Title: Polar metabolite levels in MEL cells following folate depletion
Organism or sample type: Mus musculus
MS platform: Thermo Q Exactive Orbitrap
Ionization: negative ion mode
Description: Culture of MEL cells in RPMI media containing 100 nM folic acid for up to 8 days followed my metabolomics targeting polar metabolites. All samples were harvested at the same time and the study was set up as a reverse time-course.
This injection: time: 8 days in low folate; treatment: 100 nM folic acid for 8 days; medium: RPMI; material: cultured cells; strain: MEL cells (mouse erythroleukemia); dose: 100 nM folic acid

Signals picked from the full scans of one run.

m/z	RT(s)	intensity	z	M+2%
98.949	6	1.8e5	-	-
194.941	14	1.4e5	-	-
132.057	14	1.4e5	-	-
173.958	14	1.3e5	-	-
121.052	14	8.1e4	-	-
174.955	14	7.6e4	-	-
95.025	14	2.4e4	-	-
125.900	30	2.6e4	-	-
275.169	37	2.8e4	-	-
125.901	42	2.9e4	-	-
95.006	45	2.4e4	-	-
232.925	46	1.9e5	-	-
275.169	46	2.7e4	-	-
194.941	54	1.7e5	-	-
154.948	54	1.5e5	-	-
173.958	54	1.2e5	-	-
174.955	54	8.0e4	-	-
232.925	60	4.4e5	-	-
154.948	60	1.3e5	-	-
194.941	60	1.0e5	-	-
173.958	60	9.1e4	-	-
125.900	60	2.5e4	-	-
125.900	64	2.5e4	-	-
215.013	64	2.4e4	-	-
275.169	67	2.6e4	-	-
232.925	76	2.7e5	-	-
94.950	79	3.0e4	-	-
175.062	80	2.4e4	-	-
107.037	83	7.1e4	-	-
189.078	83	2.4e4	-	-
198.078	83	2.4e4	-	-
134.036	83	2.4e4	-	-
144.112	86	2.4e4	-	-
232.925	88	2.9e5	-	-
310.903	88	1.2e5	-	-
154.948	88	8.4e4	-	-
194.940	88	6.6e4	-	-
579.359	95	2.8e5	2	-
793.509	95	2.5e5	1	-
593.373	95	2.5e5	2	-
415.755	95	2.4e5	2	-
592.366	95	2.2e5	2	-
843.526	95	2.1e5	1	-
580.366	95	2.0e5	2	-
402.747	95	1.9e5	2	-
391.755	95	1.4e5	2	-
566.351	95	1.3e5	-	-
845.540	95	1.1e5	-	-
567.358	95	9.4e4	-	-
96.171	95	9.3e4	-	-
392.762	95	8.1e4	-	-
96.169	95	7.2e4	-	-
388.787	95	7.1e4	-	-
806.505	97	5.0e5	1	-
911.571	97	4.8e5	1	27
784.520	97	4.5e5	1	-
836.552	97	4.5e5	1	18
881.526	97	4.2e5	1	-
463.266	97	4.1e5	2	-
403.755	97	3.8e5	2	-
745.508	97	3.7e5	-	-
746.516	97	3.6e5	-	-
465.306	97	3.4e5	1	-
449.250	97	3.2e5	2	-
861.558	97	3.2e5	1	-
773.541	97	3.2e5	1	-
404.763	97	2.9e5	2	-
448.243	97	2.9e5	2	-
859.541	97	2.8e5	1	-
416.762	97	2.7e5	2	-
786.537	97	2.6e5	1	93
907.541	97	2.3e5	1	-
390.747	97	2.1e5	2	-
817.509	97	1.9e5	1	-
417.770	97	1.9e5	-	-
780.490	97	1.8e5	1	-
450.258	97	1.7e5	-	-
474.259	97	1.6e5	2	-
791.494	97	1.6e5	1	-
771.525	97	1.6e5	-	-
769.509	97	1.5e5	1	-
733.489	97	1.5e5	-	-
379.755	97	1.5e5	2	-
855.510	97	1.4e5	1	-
772.531	97	1.2e5	-	-
871.542	97	1.1e5	1	-
797.538	97	1.0e5	-	-
98.398	97	9.9e4	-	-
365.739	97	9.8e4	2	-
796.522	97	9.2e4	-	-
873.558	97	9.1e4	1	-
813.555	97	8.8e4	-	-
378.747	97	8.5e4	-	-
830.504	97	8.5e4	-	-
98.174	97	8.0e4	-	-
880.520	97	7.7e4	-	-
796.562	97	7.1e4	-	-
473.284	97	6.8e4	-	-
897.556	97	6.6e4	-	-
98.172	97	5.5e4	-	-
